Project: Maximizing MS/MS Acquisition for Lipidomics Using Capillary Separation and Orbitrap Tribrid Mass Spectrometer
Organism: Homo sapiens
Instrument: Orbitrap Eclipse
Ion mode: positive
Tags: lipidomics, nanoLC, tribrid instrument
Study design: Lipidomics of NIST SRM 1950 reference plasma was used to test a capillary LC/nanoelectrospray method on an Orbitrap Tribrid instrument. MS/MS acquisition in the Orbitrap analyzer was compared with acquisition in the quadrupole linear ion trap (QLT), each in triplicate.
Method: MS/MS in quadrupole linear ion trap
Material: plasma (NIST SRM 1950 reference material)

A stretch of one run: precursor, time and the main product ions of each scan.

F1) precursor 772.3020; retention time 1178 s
STRONG at m/z 490.0770 490.9980.
MEDIUM at m/z 534.0540 534.9741 269.2280 295.2560 83.0231 69.0471 96.9870 184.0820 294.3140 98.1130 111.0900 268.1210.

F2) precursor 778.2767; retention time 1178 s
STRONG at m/z 512.8760 184.0420 490.3070 718.0200 142.1720 155.9820 489.9061 581.0160 544.9301 470.6981.
MEDIUM at m/z 516.8330 386.7100 428.8631 517.7031.

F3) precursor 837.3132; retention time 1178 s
STRONG at m/z 280.2410 152.0610 95.0220 184.0110 109.1190 80.9940 111.0810 83.0531 79.1010 97.0050 71.0581 167.9350.
MEDIUM at m/z 263.1960 125.0770.

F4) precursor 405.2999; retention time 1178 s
STRONG at m/z 149.0480 56.9821.
MEDIUM at m/z 162.9840 85.0090 363.2250 387.2760 81.1170 109.0780.
WEAK at m/z 137.0620 83.0920 349.1400 96.9980 166.9641 226.9880.

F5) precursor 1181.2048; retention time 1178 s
STRONG at m/z 182.1090 183.1380.
MEDIUM at m/z 126.1660 199.1820 140.0290 244.1060 112.0670.
WEAK at m/z 243.2781 200.0140 681.5300 704.2760 226.1840 661.1750 113.0701.

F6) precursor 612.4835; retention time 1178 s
STRONG at m/z 369.4070 370.3930 368.4181.
MEDIUM at m/z 123.0321 312.2940.
WEAK at m/z 124.0130 396.3671 313.3200 555.4800 417.2290 89.0210 133.0440 81.0220 145.0120.

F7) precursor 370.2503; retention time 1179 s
STRONG at m/z 314.1631.
MEDIUM at m/z 300.0691 299.1451 149.0630 150.0010 166.9841 168.0031 355.1880.
WEAK at m/z 308.2761 328.0490 282.1100 56.9820 123.1170 258.1081.

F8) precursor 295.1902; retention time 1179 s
STRONG at m/z 225.0580.
MEDIUM at m/z 91.0041 226.9770 73.0201.
WEAK at m/z 56.9761 221.1100 95.1031 109.0891 81.0270 277.1530 83.0331 85.0941 97.1140 249.1380.

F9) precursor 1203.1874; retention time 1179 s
STRONG at m/z 613.6440 673.9030 430.2420 297.1111 1130.2871.
MEDIUM at m/z 459.3581 275.0740 793.6450 523.2120 792.0620 107.8690 1103.1960 512.2170 769.3300.

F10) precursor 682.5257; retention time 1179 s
STRONG at m/z 493.4960 383.2770.
MEDIUM at m/z 155.1170.
WEAK at m/z 173.0740 383.7431 265.1711 367.4550 550.8251 611.5170 468.3761 149.1510 184.0220 389.1651 97.1090.

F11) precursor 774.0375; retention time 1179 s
STRONG at m/z 310.3160 184.0740.
MEDIUM at m/z 490.9260 489.8620 424.7990 589.9320 83.0331 713.9841 508.7721 97.0590 295.2080.
WEAK at m/z 81.0051 382.7530 252.3000.

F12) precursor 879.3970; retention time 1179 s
STRONG at m/z 184.0060 73.9661.
MEDIUM at m/z 489.9501 222.1941.
WEAK at m/z 537.4221 550.4240 292.2140 282.2870 693.4200 726.7990 95.1200 681.7510 185.2010 605.1350.

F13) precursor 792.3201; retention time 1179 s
STRONG at m/z 184.0990 774.2780.
MEDIUM at m/z 490.9840 490.0020 97.1310 491.9901 535.0270 68.9880 196.0390 313.2851 295.3511 730.4170 536.0231 475.9680.

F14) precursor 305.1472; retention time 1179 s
STRONG at m/z 249.0291.
MEDIUM at m/z 164.0750 56.9731.
WEAK at m/z 287.2721 81.0210 111.0731 173.0420 259.0080 123.1070 137.1130 163.1411 121.1240 109.0320 68.9500.

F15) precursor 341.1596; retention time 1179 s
STRONG at m/z 56.9601 71.0270 85.0851 95.0971.
MEDIUM at m/z 99.0601 81.0571 109.1281 83.0711 97.0891 285.3290 67.0920 69.0800 72.9981 54.9370.

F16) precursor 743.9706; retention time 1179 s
STRONG at m/z 490.0681 534.0230.
MEDIUM at m/z 240.2640 69.0481 83.0500 266.1800 538.9450 620.9711 511.8871 97.0650 496.8500 111.1061 469.8190 412.7100.

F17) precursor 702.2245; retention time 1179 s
STRONG at m/z 491.0540 489.9911.
MEDIUM at m/z 184.0600 69.0280 534.0020 199.2260 534.9320 82.9940 96.9980 659.2070 111.0731 98.0371 74.0040 84.0400.

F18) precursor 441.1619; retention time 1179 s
STRONG at m/z 99.0780.
MEDIUM at m/z 351.9830 381.3360 159.0341 385.2180 265.2280 181.0790.
WEAK at m/z 135.1020 341.3481 109.0790 203.0420 199.0810 57.0300 83.0251.

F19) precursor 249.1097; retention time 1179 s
STRONG at m/z 193.0961 160.9710 56.9691 95.0751 172.9760 81.0501 109.0311.
MEDIUM at m/z 149.1760 123.0821 118.0691 137.1601 189.0630 231.1840 175.0491.

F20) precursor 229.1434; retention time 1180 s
STRONG at m/z 100.0920.
MEDIUM at m/z 69.0441 114.1090.
WEAK at m/z 108.0480 55.0301 88.0960 115.1500 56.9001 83.0820 95.0540 151.1290 145.0150 71.0180 105.0080.

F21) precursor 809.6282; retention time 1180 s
STRONG at m/z 216.0820 419.3700 409.3361 184.0220 408.3541 413.2680.
MEDIUM at m/z 423.3040 123.0720 424.2930 595.4440 202.0110.
WEAK at m/z 626.5530 298.2500 142.0520.

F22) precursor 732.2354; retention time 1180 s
STRONG at m/z 255.2400 254.1500 184.0500 95.0770 81.0660 237.2990 211.1641 210.2130.
MEDIUM at m/z 236.2621 109.0860 123.0540 110.0970 66.9860 97.0720.

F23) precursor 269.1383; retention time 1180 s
STRONG at m/z 98.9790 56.9510 100.0281 71.0991.
MEDIUM at m/z 54.9240 85.0000 69.0000 83.0611 157.9620 55.9191 228.1601.
WEAK at m/z 251.9450 214.1990 200.1201.

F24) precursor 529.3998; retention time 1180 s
STRONG at m/z 184.0040 104.0130.
MEDIUM at m/z 184.9920 512.4681 105.0610.
WEAK at m/z 369.1650 495.4350 60.0130 418.2240 347.2110 453.2970 258.1171 471.2910 387.2021.

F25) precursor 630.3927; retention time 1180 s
STRONG at m/z 377.0901 433.2870 489.3500 142.0060.
WEAK at m/z 321.0911 88.0650 612.6390 490.0400 73.9910.

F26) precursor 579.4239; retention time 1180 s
STRONG at m/z 519.4061.
MEDIUM at m/z 411.0860 561.4180 365.2641 88.0451 543.6000.
WEAK at m/z 520.0740 165.0441 120.9900 97.1161 523.2050 421.3071 184.1360 305.3090.

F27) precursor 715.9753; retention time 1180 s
STRONG at m/z 510.9141 426.9300 384.6830 578.9430 490.0310 468.9320 514.8630.
MEDIUM at m/z 605.8181 483.7590 533.9990 400.7810 606.1821 399.8230 591.9791.

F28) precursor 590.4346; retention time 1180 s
STRONG at m/z 104.1111.
MEDIUM at m/z 184.0740.
WEAK at m/z 86.1130 124.9970 59.9991.

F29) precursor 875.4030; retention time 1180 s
STRONG at m/z 88.0900.
MEDIUM at m/z 184.0110.
WEAK at m/z 80.9790 102.0350 86.9940 449.3350 506.1760 512.1271 622.4911 110.8630 281.2220 428.6750 510.2710 721.4060.

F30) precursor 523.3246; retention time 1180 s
STRONG at m/z 184.1030 104.1100.
MEDIUM at m/z 506.4200.
WEAK at m/z 341.2940 258.0330 464.4620 447.3780.
